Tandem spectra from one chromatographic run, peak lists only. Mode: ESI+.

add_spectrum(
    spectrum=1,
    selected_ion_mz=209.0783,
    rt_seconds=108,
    mass_to_charge=[77.0385, 89.0402, 105.0325, 116.0501, 134.0600, 144.0446, 148.0377, 162.0546, 163.0587],
    abundance=[4, 5, 4, 22, 17, 33, 7, 100, 17]
)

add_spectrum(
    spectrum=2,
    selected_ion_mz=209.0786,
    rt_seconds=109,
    mass_to_charge=[116.0484, 134.0610, 144.0443, 145.0484, 158.9704, 162.0551, 163.0590],
    abundance=[19, 16, 41, 5, 5, 100, 15]
)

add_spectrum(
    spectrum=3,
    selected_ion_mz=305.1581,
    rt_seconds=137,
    mass_to_charge=[112.9904, 123.0824, 130.9981, 137.0590, 157.1010, 249.1073, 303.1452, 305.1573],
    abundance=[4, 7, 5, 18, 4, 4, 7, 100]
)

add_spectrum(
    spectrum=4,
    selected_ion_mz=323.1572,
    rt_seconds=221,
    mass_to_charge=[124.0765, 136.0759, 164.0706, 165.0762, 169.0893, 182.0802],
    abundance=[27, 38, 100, 7, 5, 11]
)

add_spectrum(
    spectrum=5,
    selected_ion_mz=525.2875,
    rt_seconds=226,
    mass_to_charge=[129.1033, 159.0889, 166.0849, 197.1263, 201.1268, 209.0780, 215.1378, 267.1224, 267.1545, 279.1199, 281.1370, 282.1433, 295.1444, 525.2889],
    abundance=[7, 5, 6, 5, 7, 6, 7, 11, 6, 6, 9, 5, 5, 100]
)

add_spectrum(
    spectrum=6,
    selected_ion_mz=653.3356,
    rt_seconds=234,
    mass_to_charge=[129.1010, 193.0869, 197.1305, 215.1370, 267.1606, 307.1548, 329.1737, 337.1625, 341.1460, 345.1461, 351.1826, 353.1502, 651.2937, 653.3345],
    abundance=[4, 4, 6, 4, 4, 4, 5, 5, 4, 4, 3, 5, 7, 100]
)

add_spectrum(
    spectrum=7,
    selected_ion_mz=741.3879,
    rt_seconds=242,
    mass_to_charge=[86.0970, 110.0705, 137.0590, 180.1040, 187.1065, 245.1153, 267.1192, 283.1145, 303.1689, 357.1457, 419.1851, 549.2071, 647.1738, 741.3875],
    abundance=[6, 9, 5, 6, 5, 6, 6, 5, 8, 6, 6, 6, 5, 100]
)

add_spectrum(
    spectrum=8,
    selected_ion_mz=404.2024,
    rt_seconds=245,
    mass_to_charge=[99.0446, 123.0799, 133.0849, 137.0609, 163.0337, 167.0696, 181.0863, 189.0152, 225.0781, 272.1534, 279.1330, 323.1468, 401.6973, 404.2015],
    abundance=[5, 6, 5, 6, 5, 7, 5, 5, 5, 5, 6, 6, 7, 100]
)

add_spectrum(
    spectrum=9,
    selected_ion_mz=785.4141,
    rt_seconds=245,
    mass_to_charge=[159.0914, 187.0717, 199.1073, 201.1290, 204.0874, 209.0771, 211.0910, 227.1793, 397.1826, 407.1912, 427.1870, 466.2602, 538.3015, 785.4120],
    abundance=[1, 1, 2, 1, 2, 1, 1, 1, 2, 2, 1, 1, 1, 100]
)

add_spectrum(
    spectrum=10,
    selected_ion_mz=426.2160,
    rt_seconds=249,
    mass_to_charge=[105.0332, 137.0575, 157.0212, 179.0700, 180.1019, 181.0877, 195.0981, 209.0764, 229.0414, 251.1275, 267.1216, 277.1024, 423.2072, 426.2167],
    abundance=[11, 11, 11, 12, 12, 12, 11, 12, 11, 13, 13, 11, 22, 100]
)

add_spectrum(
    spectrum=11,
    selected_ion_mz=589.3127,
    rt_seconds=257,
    mass_to_charge=[89.0599, 133.0875, 215.1426, 233.0734, 267.1183, 287.1481, 297.1563, 341.1572, 343.1672, 375.1196, 586.3002, 586.8050, 587.3120, 589.3118],
    abundance=[7, 4, 5, 3, 3, 3, 8, 3, 3, 3, 11, 6, 8, 100]
)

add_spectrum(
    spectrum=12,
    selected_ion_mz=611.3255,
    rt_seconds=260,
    mass_to_charge=[133.0845, 180.1030, 209.0794, 295.1508, 305.1364, 309.1339, 311.0807, 333.0634, 334.0682, 608.3199, 608.8148, 609.3199, 609.8201, 611.3246],
    abundance=[4, 4, 4, 6, 6, 4, 8, 9, 4, 12, 10, 8, 3, 100]
)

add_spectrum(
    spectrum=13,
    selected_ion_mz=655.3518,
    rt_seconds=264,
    mass_to_charge=[89.0611, 123.0420, 133.0862, 181.0851, 209.0817, 349.1891, 393.2105, 403.0938, 437.2372, 481.2658, 652.3406, 652.8468, 653.3373, 655.3523],
    abundance=[5, 3, 5, 2, 3, 2, 2, 4, 3, 3, 14, 8, 7, 100]
)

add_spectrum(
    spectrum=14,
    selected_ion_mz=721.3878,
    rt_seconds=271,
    mass_to_charge=[89.0610, 133.0866, 177.1119, 375.2132, 418.2048, 472.2092, 473.2111, 474.2153, 595.2855, 596.2797, 718.3810, 718.8806, 719.3729, 721.3893],
    abundance=[4, 12, 6, 4, 4, 72, 20, 5, 4, 8, 14, 9, 5, 100]
)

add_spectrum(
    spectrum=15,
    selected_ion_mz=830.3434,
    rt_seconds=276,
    mass_to_charge=[124.0761, 180.1024, 181.1056, 303.1709, 304.1748, 403.0971, 404.1022, 528.1788, 529.1822],
    abundance=[4, 100, 11, 97, 22, 22, 5, 20, 6]
)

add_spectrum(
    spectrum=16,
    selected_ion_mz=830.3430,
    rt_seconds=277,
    mass_to_charge=[180.1022, 181.1051, 303.1710, 304.1748, 391.0971, 403.0966, 404.0998, 528.1802, 529.1831],
    abundance=[100, 11, 85, 21, 5, 18, 5, 17, 4]
)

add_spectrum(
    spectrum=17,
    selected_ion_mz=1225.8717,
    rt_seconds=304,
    mass_to_charge=[355.2650, 356.2682, 373.2751, 374.2789, 391.2860, 392.2897, 799.5727, 817.5841],
    abundance=[74, 18, 100, 25, 18, 5, 5, 7]
)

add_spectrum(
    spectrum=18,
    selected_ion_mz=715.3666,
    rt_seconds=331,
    mass_to_charge=[86.0948, 87.0421, 89.0579, 105.0640, 110.0684, 123.0373, 133.0815, 137.0517, 177.1081, 181.0543, 195.0927, 209.0708, 216.0926, 329.1719],
    abundance=[20, 14, 29, 18, 17, 18, 32, 14, 21, 20, 22, 24, 100, 43]
)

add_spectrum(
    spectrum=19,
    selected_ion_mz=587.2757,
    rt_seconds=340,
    mass_to_charge=[123.0393, 123.0770, 137.0538, 181.0806, 195.0950, 209.0728, 255.1163, 271.1092, 299.1339, 300.1374, 325.1582, 329.1494, 585.2702, 587.2755],
    abundance=[36, 20, 17, 34, 20, 20, 16, 12, 100, 19, 13, 13, 12, 92]
)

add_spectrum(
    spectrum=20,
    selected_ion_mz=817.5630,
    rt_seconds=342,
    mass_to_charge=[337.2452, 355.2554, 356.2588, 373.2654, 374.2689],
    abundance=[5, 100, 28, 54, 16]
)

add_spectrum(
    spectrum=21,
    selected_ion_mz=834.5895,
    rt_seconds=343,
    mass_to_charge=[355.2556, 356.2585, 357.2627, 373.2654, 374.2690, 391.2753, 426.3115, 427.3141, 431.2674, 432.2698],
    abundance=[100, 26, 4, 97, 25, 8, 28, 8, 52, 5]
)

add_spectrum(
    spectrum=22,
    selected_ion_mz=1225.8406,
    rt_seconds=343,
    mass_to_charge=[355.2550, 356.2588, 373.2658, 374.2690, 375.2721, 391.2734, 799.5529, 800.5569, 817.5640, 818.5620],
    abundance=[62, 14, 100, 26, 5, 7, 8, 4, 24, 10]
)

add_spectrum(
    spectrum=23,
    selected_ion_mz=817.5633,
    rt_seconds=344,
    mass_to_charge=[337.2453, 355.2554, 356.2581, 373.2657, 374.2690],
    abundance=[4, 100, 24, 51, 12]
)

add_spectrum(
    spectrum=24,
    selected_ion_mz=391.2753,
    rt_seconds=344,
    mass_to_charge=[107.0836, 119.0834, 133.0981, 145.0983, 147.1146, 159.1137, 161.1282, 199.1451, 213.1591, 214.1625, 241.1890, 247.1606, 355.2563, 356.2590],
    abundance=[14, 10, 18, 17, 13, 21, 11, 12, 38, 10, 11, 12, 100, 20]
)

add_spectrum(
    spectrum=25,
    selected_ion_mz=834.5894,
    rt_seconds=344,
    mass_to_charge=[123.0382, 123.0767, 197.0751, 209.0719, 255.1152, 267.1208, 329.1507, 355.2549, 356.2571, 373.2657, 374.2677, 426.3113, 427.3122, 431.2680],
    abundance=[8, 6, 10, 9, 12, 8, 7, 100, 15, 96, 21, 21, 7, 50]
)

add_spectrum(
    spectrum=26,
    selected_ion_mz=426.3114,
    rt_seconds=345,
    mass_to_charge=[145.0975, 159.1133, 199.1439, 201.1586, 213.1595, 239.0856, 245.1490, 247.1628, 259.1638, 337.2495, 355.2548, 356.2595, 373.2669],
    abundance=[5, 5, 6, 4, 11, 4, 9, 5, 5, 5, 100, 25, 10]
)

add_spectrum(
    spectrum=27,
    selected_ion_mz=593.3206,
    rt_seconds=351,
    mass_to_charge=[124.0736, 180.0987, 181.1006, 303.1634, 304.1689, 343.1577, 344.1642, 468.2407],
    abundance=[7, 100, 11, 46, 8, 14, 8, 8]
)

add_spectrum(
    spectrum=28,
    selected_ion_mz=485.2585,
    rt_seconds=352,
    mass_to_charge=[123.0399, 123.0772, 137.0548, 139.0037, 162.1093, 163.1125, 169.0826, 179.1035, 181.0779, 209.0758, 237.1054, 255.1186, 295.1451, 426.1879],
    abundance=[14, 12, 7, 7, 100, 21, 7, 7, 11, 19, 15, 7, 8, 15]
)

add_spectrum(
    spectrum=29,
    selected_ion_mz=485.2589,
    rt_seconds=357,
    mass_to_charge=[123.0396, 162.1094, 163.1124, 324.1577, 426.1841, 427.1900],
    abundance=[4, 100, 10, 5, 12, 5]
)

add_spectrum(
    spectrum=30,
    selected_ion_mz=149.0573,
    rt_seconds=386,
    mass_to_charge=[77.0378, 95.0482, 105.0319, 106.0367, 149.0571],
    abundance=[30, 9, 100, 8, 16]
)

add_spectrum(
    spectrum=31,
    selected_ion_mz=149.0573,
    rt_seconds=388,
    mass_to_charge=[77.0380, 95.0474, 105.0324, 106.0346, 149.0577],
    abundance=[47, 22, 100, 5, 21]
)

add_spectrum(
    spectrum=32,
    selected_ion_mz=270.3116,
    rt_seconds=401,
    mass_to_charge=[102.1262, 109.0636, 123.0777, 184.2047, 186.2192, 187.2210, 270.3115],
    abundance=[4, 1, 1, 4, 28, 4, 100]
)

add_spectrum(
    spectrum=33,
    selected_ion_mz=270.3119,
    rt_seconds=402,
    mass_to_charge=[102.1269, 184.2026, 186.2186, 187.2212, 270.3116],
    abundance=[3, 3, 36, 2, 100]
)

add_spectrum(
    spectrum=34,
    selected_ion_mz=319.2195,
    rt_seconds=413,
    mass_to_charge=[97.0636, 107.0851, 109.0611, 109.0975, 121.1001, 123.0786, 133.1005, 145.0994, 153.1247, 157.0162, 169.0805, 173.1325, 261.1423, 319.2198],
    abundance=[13, 10, 9, 10, 11, 17, 12, 9, 9, 11, 10, 9, 9, 100]
)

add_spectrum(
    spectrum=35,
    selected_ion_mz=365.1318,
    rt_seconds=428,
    mass_to_charge=[105.0319, 121.0590, 123.0408, 123.0798, 125.0583, 157.0159, 193.0805, 209.0773, 243.0969, 277.1357, 305.2032, 319.1928, 363.1891, 365.1315],
    abundance=[7, 3, 6, 10, 3, 6, 4, 4, 4, 4, 3, 3, 5, 100]
)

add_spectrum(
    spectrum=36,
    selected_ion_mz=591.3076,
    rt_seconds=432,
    mass_to_charge=[123.0407, 123.0782, 137.0562, 180.0999, 181.0811, 197.0763, 209.0770, 301.1517, 302.1534, 303.1645, 329.1548, 365.1308, 466.2267, 467.2314],
    abundance=[9, 5, 5, 44, 6, 6, 5, 100, 18, 19, 4, 9, 9, 5]
)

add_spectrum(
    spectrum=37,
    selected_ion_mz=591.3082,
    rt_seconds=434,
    mass_to_charge=[123.0406, 137.0565, 180.1002, 181.0819, 197.0741, 209.0762, 237.1083, 255.1169, 301.1511, 302.1534, 303.1659, 329.1540, 365.1337, 466.2285],
    abundance=[13, 7, 33, 9, 10, 8, 8, 7, 100, 18, 20, 11, 12, 10]
)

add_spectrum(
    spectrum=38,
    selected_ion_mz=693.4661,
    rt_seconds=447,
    mass_to_charge=[97.0640, 123.0413, 123.0784, 137.0555, 195.0978, 197.0759, 209.0770, 221.1111, 255.1176, 267.1182, 329.1581, 351.1743, 691.3738, 693.4692],
    abundance=[3, 4, 5, 8, 4, 3, 7, 4, 3, 3, 3, 3, 3, 100]
)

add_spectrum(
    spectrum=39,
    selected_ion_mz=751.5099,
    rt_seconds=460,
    mass_to_charge=[123.0406, 123.0790, 139.0755, 179.1026, 181.0840, 183.0620, 195.0946, 197.0782, 209.0753, 211.0922, 237.1089, 329.1592, 369.1830, 751.5109],
    abundance=[2, 1, 1, 1, 1, 1, 1, 1, 1, 1, 1, 1, 1, 100]
)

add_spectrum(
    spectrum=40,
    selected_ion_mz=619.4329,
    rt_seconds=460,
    mass_to_charge=[123.0410, 181.0807, 197.0772, 209.0755, 255.1172, 393.9686, 413.9747, 415.9708, 455.9826, 475.9873, 477.9836, 540.0002, 558.0125, 619.4330],
    abundance=[1, 1, 1, 1, 1, 1, 1, 1, 1, 1, 3, 7, 2, 100]
)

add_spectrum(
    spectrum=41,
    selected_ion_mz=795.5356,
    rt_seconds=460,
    mass_to_charge=[123.0404, 137.0561, 197.0755, 209.0787, 235.1274, 253.1010, 253.1371, 255.1160, 271.1147, 323.1413, 397.1738, 415.1930, 793.4145, 795.5356],
    abundance=[2, 1, 1, 1, 1, 1, 1, 1, 1, 1, 1, 1, 1, 100]
)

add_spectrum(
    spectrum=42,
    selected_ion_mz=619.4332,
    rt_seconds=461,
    mass_to_charge=[123.0406, 123.0803, 329.1542, 331.9491, 351.9547, 393.9691, 413.9728, 415.9697, 455.9832, 475.9884, 477.9835, 540.0004, 558.0117, 619.4331],
    abundance=[1, 1, 1, 1, 1, 1, 1, 1, 1, 1, 2, 6, 2, 100]
)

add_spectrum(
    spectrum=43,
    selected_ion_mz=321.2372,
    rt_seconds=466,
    mass_to_charge=[95.0848, 109.0640, 121.0997, 161.1312, 177.0888, 193.0810, 197.0878, 209.0750, 217.1125, 263.1634, 265.1019, 319.1819, 319.2177, 321.2358],
    abundance=[4, 3, 3, 3, 4, 3, 3, 3, 3, 4, 6, 5, 3, 100]
)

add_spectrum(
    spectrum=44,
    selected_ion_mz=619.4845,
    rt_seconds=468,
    mass_to_charge=[321.2370, 322.2403, 540.0002],
    abundance=[100, 22, 7]
)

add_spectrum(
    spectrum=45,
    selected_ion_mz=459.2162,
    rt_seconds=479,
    mass_to_charge=[97.0639, 109.0981, 123.0404, 123.0794, 137.0570, 137.0956, 179.0650, 181.0821, 197.0786, 237.1089, 255.1186, 295.1464, 329.1531, 457.3445],
    abundance=[9, 7, 26, 10, 9, 9, 10, 8, 12, 7, 12, 6, 10, 100]
)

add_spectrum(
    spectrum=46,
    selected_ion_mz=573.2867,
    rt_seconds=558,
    mass_to_charge=[123.0422, 137.0565, 181.0833, 193.0839, 195.1010, 197.0780, 209.0776, 223.0944, 237.1097, 253.1056, 255.1215, 267.1211, 311.1455, 329.1579],
    abundance=[100, 63, 82, 32, 50, 99, 51, 38, 35, 47, 47, 40, 41, 77]
)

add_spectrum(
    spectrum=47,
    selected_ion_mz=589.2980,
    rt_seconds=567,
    mass_to_charge=[123.0413, 137.0570, 181.0828, 193.0829, 197.0791, 209.0775, 211.0939, 237.1077, 255.1190, 301.1548, 302.1582, 329.1571, 587.3041, 587.4635],
    abundance=[10, 6, 6, 5, 6, 6, 4, 4, 8, 100, 19, 12, 4, 6]
)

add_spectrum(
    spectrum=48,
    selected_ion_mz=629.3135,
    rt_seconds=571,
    mass_to_charge=[123.0420, 137.0572, 181.0838, 195.0995, 197.0777, 209.0780, 237.1107, 255.1195, 267.1194, 311.1481, 313.1627, 325.1609, 329.1581, 341.1559],
    abundance=[87, 79, 86, 56, 69, 55, 45, 48, 46, 44, 51, 48, 100, 46]
)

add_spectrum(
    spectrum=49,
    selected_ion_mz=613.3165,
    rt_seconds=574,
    mass_to_charge=[123.0414, 137.0576, 179.0681, 181.0844, 195.0997, 197.0782, 209.0760, 237.1102, 255.1231, 295.1515, 311.1459, 329.1599, 341.1558, 613.3240],
    abundance=[100, 61, 46, 82, 60, 55, 45, 55, 44, 59, 54, 76, 58, 49]
)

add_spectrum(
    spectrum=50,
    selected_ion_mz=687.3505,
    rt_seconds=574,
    mass_to_charge=[123.0410, 137.0568, 181.0831, 195.0988, 197.0791, 209.0792, 211.0942, 223.0939, 237.1092, 255.1219, 325.1630, 329.1571, 369.1921, 385.1827],
    abundance=[100, 56, 51, 35, 52, 44, 39, 37, 39, 72, 35, 57, 35, 45]
)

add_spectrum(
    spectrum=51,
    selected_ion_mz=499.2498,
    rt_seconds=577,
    mass_to_charge=[123.0421, 137.0574, 177.0873, 179.0676, 181.0831, 195.0993, 197.0793, 209.0780, 235.1311, 237.1093, 251.1251, 255.1196, 267.1196, 295.1494],
    abundance=[98, 59, 42, 37, 100, 43, 58, 52, 38, 78, 45, 72, 46, 44]
)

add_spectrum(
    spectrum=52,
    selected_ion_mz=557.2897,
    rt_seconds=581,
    mass_to_charge=[123.0426, 137.0576, 179.1041, 181.0840, 183.0642, 195.0990, 209.0776, 235.1313, 237.1091, 255.1223, 295.1516, 311.1476, 555.2830, 557.2933],
    abundance=[82, 57, 34, 100, 33, 42, 56, 41, 46, 37, 36, 33, 31, 34]
)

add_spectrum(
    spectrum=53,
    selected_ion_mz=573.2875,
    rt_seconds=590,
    mass_to_charge=[123.0424, 137.0574, 181.0829, 193.0842, 195.0988, 197.0782, 209.0788, 223.0951, 237.1102, 251.1274, 255.1205, 311.1452, 329.1570, 571.4706],
    abundance=[100, 51, 53, 35, 35, 48, 31, 34, 34, 30, 59, 46, 88, 71]
)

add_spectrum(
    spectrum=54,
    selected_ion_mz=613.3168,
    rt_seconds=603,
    mass_to_charge=[123.0419, 123.0811, 181.0840, 195.1000, 197.0780, 209.0779, 235.1295, 237.1089, 255.1205, 295.1518, 311.1478, 313.1623, 329.1571, 341.1568],
    abundance=[100, 44, 89, 42, 46, 56, 46, 79, 54, 55, 45, 43, 82, 51]
)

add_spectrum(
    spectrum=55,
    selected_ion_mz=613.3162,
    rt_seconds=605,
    mass_to_charge=[123.0417, 137.0567, 181.0836, 197.0801, 209.0796, 223.0939, 237.1094, 251.1257, 255.1196, 295.1521, 311.1490, 313.1607, 329.1572, 341.1572],
    abundance=[100, 46, 63, 61, 61, 52, 53, 49, 60, 47, 44, 41, 72, 43]
)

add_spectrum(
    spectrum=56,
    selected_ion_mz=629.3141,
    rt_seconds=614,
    mass_to_charge=[123.0416, 137.0575, 181.0835, 183.0629, 193.0840, 195.0985, 197.0781, 209.0791, 223.0923, 255.1200, 311.1468, 313.1600, 329.1562, 629.3116],
    abundance=[80, 57, 53, 39, 33, 38, 48, 47, 33, 46, 38, 34, 100, 32]
)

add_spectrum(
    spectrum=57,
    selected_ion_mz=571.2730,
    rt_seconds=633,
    mass_to_charge=[123.0423, 123.0810, 179.1038, 181.0835, 195.0983, 197.0789, 209.0774, 237.1087, 253.1043, 255.1205, 295.1515, 313.1627, 329.1573, 569.2952],
    abundance=[100, 67, 36, 71, 57, 63, 54, 62, 45, 39, 41, 41, 71, 39]
)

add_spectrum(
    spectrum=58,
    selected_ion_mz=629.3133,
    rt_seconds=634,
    mass_to_charge=[123.0419, 137.0582, 181.0846, 193.0832, 195.1000, 197.0778, 209.0766, 223.0944, 237.1101, 255.1202, 323.1455, 325.1616, 329.1555, 341.1581],
    abundance=[72, 37, 40, 30, 32, 49, 37, 30, 32, 43, 32, 31, 100, 41]
)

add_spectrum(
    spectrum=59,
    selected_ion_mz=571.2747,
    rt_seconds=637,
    mass_to_charge=[123.0409, 124.0866, 137.0585, 181.0843, 195.1002, 197.0779, 209.0784, 223.0942, 237.1094, 255.1220, 267.1193, 295.1508, 311.1463, 329.1570],
    abundance=[100, 49, 76, 71, 47, 53, 89, 45, 66, 50, 49, 50, 48, 85]
)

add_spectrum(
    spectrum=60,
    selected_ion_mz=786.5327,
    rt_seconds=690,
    mass_to_charge=[123.0422, 124.0869, 125.0903, 137.0582, 255.1210, 439.1999, 495.2672, 496.2702, 551.3271, 552.3311, 607.3916, 608.3948, 663.4507, 664.4586],
    abundance=[11, 100, 11, 8, 11, 8, 36, 10, 40, 18, 49, 20, 42, 21]
)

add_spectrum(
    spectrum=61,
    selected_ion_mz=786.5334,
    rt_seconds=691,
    mass_to_charge=[123.0411, 124.0870, 125.0897, 237.1112, 255.1207, 495.2659, 496.2687, 551.3291, 552.3320, 607.3929, 608.3938, 663.4534, 664.4572, 665.4610],
    abundance=[6, 100, 8, 5, 6, 33, 13, 47, 19, 46, 18, 39, 17, 5]
)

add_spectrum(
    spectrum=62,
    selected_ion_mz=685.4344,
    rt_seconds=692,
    mass_to_charge=[97.0640, 123.0415, 123.0822, 137.0576, 139.0750, 181.0818, 209.0793, 237.1108, 255.1179, 311.1445, 329.1583, 341.1568, 387.2002, 685.4349],
    abundance=[3, 5, 4, 4, 3, 3, 4, 3, 4, 3, 5, 3, 4, 100]
)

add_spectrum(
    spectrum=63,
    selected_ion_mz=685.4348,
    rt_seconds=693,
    mass_to_charge=[123.0428, 123.0807, 137.0578, 181.0838, 197.0796, 209.0789, 237.1083, 255.1208, 311.1459, 329.1580, 341.1539, 367.1737, 385.1800, 685.4344],
    abundance=[11, 7, 7, 6, 8, 7, 6, 8, 5, 10, 6, 5, 6, 100]
)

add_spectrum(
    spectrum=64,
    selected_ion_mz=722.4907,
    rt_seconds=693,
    mass_to_charge=[329.1548, 439.2062, 495.2667, 496.2707, 551.3294, 552.3303, 607.3908, 608.3934, 609.4000, 663.4536, 664.4557, 665.4614, 685.4371, 686.4408],
    abundance=[7, 16, 90, 31, 100, 40, 84, 39, 9, 63, 33, 7, 26, 6]
)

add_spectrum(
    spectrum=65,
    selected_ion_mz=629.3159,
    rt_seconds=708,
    mass_to_charge=[123.0431, 123.0804, 124.0868, 137.0579, 137.0963, 181.0819, 197.0784, 209.0790, 237.1108, 255.1196, 313.1639, 323.1501, 329.1566, 341.1560],
    abundance=[37, 32, 41, 39, 26, 30, 27, 30, 26, 36, 27, 33, 100, 34]
)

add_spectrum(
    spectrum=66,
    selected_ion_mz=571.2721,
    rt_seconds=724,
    mass_to_charge=[123.0417, 137.0574, 181.0834, 183.0632, 195.1004, 197.0794, 209.0790, 223.0957, 237.1097, 255.1237, 267.1214, 295.1502, 311.1473, 329.1572],
    abundance=[100, 49, 54, 47, 31, 50, 43, 33, 35, 43, 35, 29, 33, 72]
)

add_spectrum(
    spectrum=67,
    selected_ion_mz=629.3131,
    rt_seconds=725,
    mass_to_charge=[123.0417, 137.0565, 181.0846, 183.0631, 195.0994, 197.0776, 237.1112, 255.1204, 311.1471, 323.1466, 325.1611, 329.1553, 330.1629, 341.1589],
    abundance=[48, 43, 41, 33, 35, 33, 45, 52, 29, 42, 35, 100, 29, 33]
)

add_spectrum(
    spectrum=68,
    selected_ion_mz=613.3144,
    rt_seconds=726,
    mass_to_charge=[123.0413, 181.0837, 195.0995, 209.0784, 237.1104, 251.1254, 255.1191, 295.1487, 311.1449, 313.1615, 323.1470, 329.1581, 341.1560, 613.3126],
    abundance=[94, 54, 41, 46, 47, 34, 55, 42, 54, 33, 32, 100, 53, 34]
)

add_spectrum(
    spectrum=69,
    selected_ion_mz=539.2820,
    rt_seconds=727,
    mass_to_charge=[123.0421, 124.0869, 137.0580, 181.0839, 195.0993, 209.0783, 235.1313, 237.1091, 251.1254, 282.2795, 293.1347, 295.1513, 537.2628, 539.2833],
    abundance=[57, 25, 24, 27, 29, 28, 27, 38, 34, 100, 23, 37, 25, 24]
)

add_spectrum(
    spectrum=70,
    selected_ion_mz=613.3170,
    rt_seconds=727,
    mass_to_charge=[123.0417, 137.0581, 181.0844, 183.0617, 195.0999, 197.0783, 209.0779, 237.1100, 255.1219, 295.1527, 311.1457, 313.1631, 329.1575, 341.1548],
    abundance=[52, 49, 77, 48, 54, 46, 61, 60, 55, 66, 87, 63, 100, 48]
)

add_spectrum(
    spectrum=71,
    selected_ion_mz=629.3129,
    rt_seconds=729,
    mass_to_charge=[123.0412, 137.0574, 181.0833, 183.0624, 195.0985, 197.0797, 209.0782, 255.1193, 267.1188, 311.1488, 323.1448, 325.1619, 329.1586, 341.1581],
    abundance=[63, 34, 52, 26, 40, 34, 43, 42, 28, 31, 28, 36, 100, 31]
)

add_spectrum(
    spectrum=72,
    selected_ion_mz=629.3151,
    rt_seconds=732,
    mass_to_charge=[123.0432, 137.0574, 181.0836, 183.0640, 195.0978, 197.0790, 209.0786, 255.1230, 311.1459, 313.1634, 323.1458, 325.1616, 329.1570, 341.1550],
    abundance=[59, 31, 49, 30, 32, 48, 52, 56, 37, 30, 37, 41, 100, 31]
)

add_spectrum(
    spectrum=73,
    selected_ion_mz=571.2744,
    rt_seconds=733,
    mass_to_charge=[123.0421, 137.0574, 181.0837, 195.0993, 197.0785, 209.0783, 237.1120, 255.1213, 267.1194, 295.1519, 311.1472, 313.1613, 329.1587, 569.2929],
    abundance=[100, 68, 68, 45, 77, 64, 45, 45, 38, 31, 33, 37, 88, 38]
)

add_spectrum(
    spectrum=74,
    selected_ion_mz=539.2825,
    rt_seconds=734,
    mass_to_charge=[123.0416, 137.0576, 179.0705, 181.0840, 193.0840, 209.0786, 237.1094, 251.1256, 282.2822, 283.1166, 293.1384, 293.1719, 295.1515, 539.2766],
    abundance=[100, 39, 34, 63, 51, 40, 74, 43, 39, 31, 47, 32, 48, 38]
)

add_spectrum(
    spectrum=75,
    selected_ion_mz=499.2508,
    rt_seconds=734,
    mass_to_charge=[123.0422, 137.0574, 179.0681, 181.0830, 193.0835, 195.0983, 197.0779, 209.0799, 223.0936, 235.1308, 237.1112, 255.1192, 295.1524, 499.2526],
    abundance=[100, 35, 37, 65, 47, 46, 34, 47, 46, 32, 57, 60, 43, 34]
)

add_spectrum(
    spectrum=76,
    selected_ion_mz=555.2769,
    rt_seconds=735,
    mass_to_charge=[123.0418, 177.0893, 179.1050, 181.0840, 193.0835, 195.1005, 197.0766, 209.0786, 223.0940, 237.1109, 295.1520, 311.1466, 552.6372, 553.2976],
    abundance=[100, 40, 42, 71, 47, 57, 40, 52, 46, 72, 37, 35, 53, 41]
)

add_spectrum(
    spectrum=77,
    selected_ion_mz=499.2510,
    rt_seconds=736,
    mass_to_charge=[123.0418, 137.0574, 179.0694, 181.0831, 195.0993, 197.0793, 209.0799, 223.0947, 235.1301, 237.1102, 251.1262, 255.1207, 295.1501, 499.2525],
    abundance=[100, 36, 28, 71, 42, 32, 45, 42, 38, 61, 30, 68, 35, 29]
)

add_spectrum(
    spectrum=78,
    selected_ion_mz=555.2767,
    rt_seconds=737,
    mass_to_charge=[123.0423, 137.0576, 181.0835, 193.0821, 195.1003, 197.0792, 209.0773, 237.1100, 251.1246, 253.1065, 255.1211, 295.1519, 311.1448, 552.6395],
    abundance=[100, 35, 75, 33, 53, 49, 52, 59, 35, 33, 40, 32, 38, 42]
)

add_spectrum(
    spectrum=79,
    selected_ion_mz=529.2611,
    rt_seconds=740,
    mass_to_charge=[123.0418, 137.0570, 165.0502, 181.0840, 195.0996, 197.0775, 209.0775, 223.0929, 237.1102, 255.1205, 267.1195, 283.1154, 325.1615, 527.2501],
    abundance=[100, 35, 34, 69, 56, 63, 84, 31, 48, 31, 54, 36, 42, 35]
)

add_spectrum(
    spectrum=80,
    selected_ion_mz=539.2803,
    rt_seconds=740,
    mass_to_charge=[123.0419, 137.0570, 181.0831, 193.0830, 195.1002, 209.0781, 221.1140, 223.0931, 237.1098, 277.1367, 279.1189, 282.2795, 295.1512, 539.2811],
    abundance=[100, 46, 50, 50, 64, 61, 41, 59, 77, 40, 48, 49, 65, 47]
)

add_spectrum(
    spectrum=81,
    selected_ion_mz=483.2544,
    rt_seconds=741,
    mass_to_charge=[123.0419, 177.0883, 181.0824, 195.0991, 197.0800, 209.0794, 221.1145, 223.0935, 235.1298, 237.1109, 295.1519, 351.1779, 481.2446, 483.2560],
    abundance=[100, 37, 39, 41, 35, 52, 30, 38, 32, 53, 38, 30, 37, 34]
)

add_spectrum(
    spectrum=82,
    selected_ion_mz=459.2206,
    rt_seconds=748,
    mass_to_charge=[123.0414, 137.0571, 181.0842, 183.0635, 195.1002, 197.0790, 209.0772, 223.0940, 237.1084, 251.1247, 255.1199, 269.1353, 329.1541, 457.2354],
    abundance=[100, 57, 38, 37, 30, 92, 35, 36, 33, 23, 96, 53, 31, 26]
)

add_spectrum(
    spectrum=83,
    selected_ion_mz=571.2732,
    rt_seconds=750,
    mass_to_charge=[123.0423, 137.0569, 181.0846, 197.0792, 209.0787, 223.0946, 237.1101, 255.1208, 267.1194, 295.1146, 295.1523, 311.1461, 313.1604, 329.1557],
    abundance=[100, 64, 73, 47, 56, 39, 49, 55, 43, 36, 35, 41, 41, 97]
)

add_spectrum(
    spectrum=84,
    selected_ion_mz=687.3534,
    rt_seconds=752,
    mass_to_charge=[123.0418, 137.0567, 181.0834, 195.0992, 197.0788, 209.0786, 237.1090, 255.1214, 311.1468, 329.1574, 341.1566, 369.1886, 385.1841, 685.4393],
    abundance=[66, 53, 41, 28, 50, 47, 27, 56, 34, 100, 38, 32, 44, 29]
)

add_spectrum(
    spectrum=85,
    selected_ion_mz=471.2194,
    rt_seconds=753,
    mass_to_charge=[123.0421, 137.0566, 163.0729, 181.0838, 193.0866, 195.0992, 197.0785, 209.0786, 223.0946, 237.1099, 255.1219, 267.1201, 469.2342, 471.2200],
    abundance=[71, 49, 27, 67, 35, 30, 45, 100, 42, 45, 45, 43, 36, 31]
)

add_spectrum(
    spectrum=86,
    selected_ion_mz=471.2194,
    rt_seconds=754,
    mass_to_charge=[123.0420, 137.0574, 165.0522, 179.1045, 181.0832, 195.0980, 197.0792, 207.0979, 209.0766, 223.0935, 237.1105, 255.1181, 267.1211, 469.2444],
    abundance=[95, 40, 29, 29, 51, 36, 35, 34, 100, 41, 31, 45, 61, 26]
)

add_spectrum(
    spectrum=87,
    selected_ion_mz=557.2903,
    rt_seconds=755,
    mass_to_charge=[123.0415, 137.0571, 181.0828, 195.0999, 197.0775, 209.0787, 235.1304, 237.1082, 251.1258, 255.1193, 283.1153, 295.1530, 313.1604, 557.2938],
    abundance=[100, 59, 96, 42, 61, 43, 34, 54, 36, 46, 30, 37, 35, 34]
)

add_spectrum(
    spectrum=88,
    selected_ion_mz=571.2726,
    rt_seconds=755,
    mass_to_charge=[123.0414, 137.0570, 181.0839, 193.0836, 195.0975, 197.0782, 209.0775, 237.1087, 255.1199, 295.1536, 311.1475, 313.1624, 325.1622, 329.1564],
    abundance=[97, 73, 73, 41, 64, 80, 62, 53, 44, 36, 37, 65, 37, 100]
)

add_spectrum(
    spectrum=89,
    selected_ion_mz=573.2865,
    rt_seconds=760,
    mass_to_charge=[123.0419, 137.0576, 181.0838, 195.0991, 197.0776, 209.0780, 237.1104, 255.1214, 267.1212, 269.1347, 295.1503, 311.1466, 329.1574, 573.2926],
    abundance=[67, 52, 66, 53, 52, 48, 43, 44, 31, 31, 37, 31, 100, 29]
)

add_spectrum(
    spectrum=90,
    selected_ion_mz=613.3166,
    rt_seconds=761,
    mass_to_charge=[123.0419, 137.0574, 179.0685, 181.0841, 183.0620, 193.0835, 195.0984, 197.0789, 209.0782, 237.1111, 255.1199, 313.1614, 329.1579, 341.1567],
    abundance=[84, 42, 37, 74, 40, 39, 47, 41, 54, 50, 57, 50, 100, 45]
)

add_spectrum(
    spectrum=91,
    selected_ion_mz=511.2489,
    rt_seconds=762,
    mass_to_charge=[123.0413, 137.0572, 181.0819, 193.0846, 195.0978, 197.0784, 209.0791, 223.0939, 237.1099, 251.1251, 265.1034, 267.1210, 509.2640, 511.2514],
    abundance=[100, 39, 40, 57, 46, 48, 67, 46, 41, 40, 28, 69, 49, 35]
)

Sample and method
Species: Homo sapiens
MS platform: maXis
Method: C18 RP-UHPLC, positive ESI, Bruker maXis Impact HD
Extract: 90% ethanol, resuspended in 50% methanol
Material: feces (swab extract)
Study: feeding study
